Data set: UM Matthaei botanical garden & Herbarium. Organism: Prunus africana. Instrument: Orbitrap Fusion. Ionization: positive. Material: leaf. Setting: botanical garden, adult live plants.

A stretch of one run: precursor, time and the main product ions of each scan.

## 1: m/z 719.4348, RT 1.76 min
620.6923/4% 431.1506/5% 415.1747/6% 371.2122/85% 323.7001/4% 251.0311/9% 235.0571/22% 219.9881/4% 219.0831/8% 197.1010/100% 175.1199/4% 158.8628/3% 71.0862/3%

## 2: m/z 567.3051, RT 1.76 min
564.7979/1% 488.3138/1% 483.1653/1% 431.1515/3% 415.1753/14% 393.1933/8% 338.0526/2% 338.0167/2% 235.0567/39% 219.0828/100% 197.1015/2% 162.0804/1% 91.0316/1% 88.9094/1% 80.9662/1%

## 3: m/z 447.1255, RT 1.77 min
338.0849/4% 338.0477/4% 311.8239/3% 251.0307/100% 242.9253/21% 235.0568/57% 208.8847/4% 174.9379/20% 158.9635/3% 124.9231/10% 122.9246/8% 116.1521/3% 106.9506/21% 82.8707/3% 59.0689/3%

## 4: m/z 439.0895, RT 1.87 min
439.0875/3% 413.1234/1% 403.1123/100% 370.2975/1% 365.1063/2% 338.0474/2% 338.0114/3% 282.0774/2% 275.0204/12% 257.0547/2% 257.0106/5% 239.0432/17% 221.0339/3% 152.0575/1% 144.8148/1%

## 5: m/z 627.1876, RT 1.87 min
625.2762/5% 417.0683/6% 400.2579/5% 338.0237/10% 337.9890/5% 325.0879/11% 286.2374/5% 224.1116/5% 223.9073/4% 174.0386/100% 82.8796/5%

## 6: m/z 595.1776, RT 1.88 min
499.0555/3% 413.0992/4% 403.1121/100% 395.0859/20% 341.0631/3% 322.3610/3% 257.0549/3% 239.0439/25% 221.0334/5%

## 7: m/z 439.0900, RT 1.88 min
403.1122/100% 337.9984/5% 307.1785/3% 275.0204/12% 257.0546/4% 257.0108/6% 239.0440/32% 221.0337/9% 174.9203/2%

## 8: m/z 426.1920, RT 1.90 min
426.1908/4% 357.1691/2% 338.1378/2% 333.1333/18% 315.1223/100% 306.1172/1% 297.1122/16% 279.1009/1% 130.0862/2%

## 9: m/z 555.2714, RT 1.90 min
426.1915/51% 426.1378/4% 417.3135/2% 338.0018/5% 333.1340/20% 320.2191/2% 315.1224/100% 297.1110/14% 182.8118/2% 130.0867/4% 89.8714/2% 82.8673/2% 57.9297/2%

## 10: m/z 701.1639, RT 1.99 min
665.1884/9% 503.1324/4% 502.3070/2% 388.0469/22% 370.0807/100% 352.0699/45% 338.0109/2% 337.9751/3% 325.0589/3% 304.0475/2% 292.0502/2% 286.0412/2% 268.0500/2% 264.0387/13% 246.2283/2% 246.0286/10% 237.0272/12% 219.0176/8%

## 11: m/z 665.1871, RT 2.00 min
665.1820/6% 503.1353/4% 370.0809/100% 352.0701/54% 337.9964/5% 325.0579/4% 310.0587/4% 292.0517/4% 286.0397/3% 276.0567/3% 264.0375/20% 246.0281/19% 237.0280/31% 219.0172/14% 65.9239/2% 63.0096/2%

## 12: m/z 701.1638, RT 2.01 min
665.1870/11% 503.1364/4% 412.1271/2% 406.0587/2% 388.0468/23% 370.0808/100% 352.0701/54% 325.0593/1% 307.0483/2% 292.0490/2% 274.0387/2% 264.0387/14% 250.0382/2% 246.0284/9% 237.0276/11% 226.0391/2% 219.0176/8% 201.0081/2%
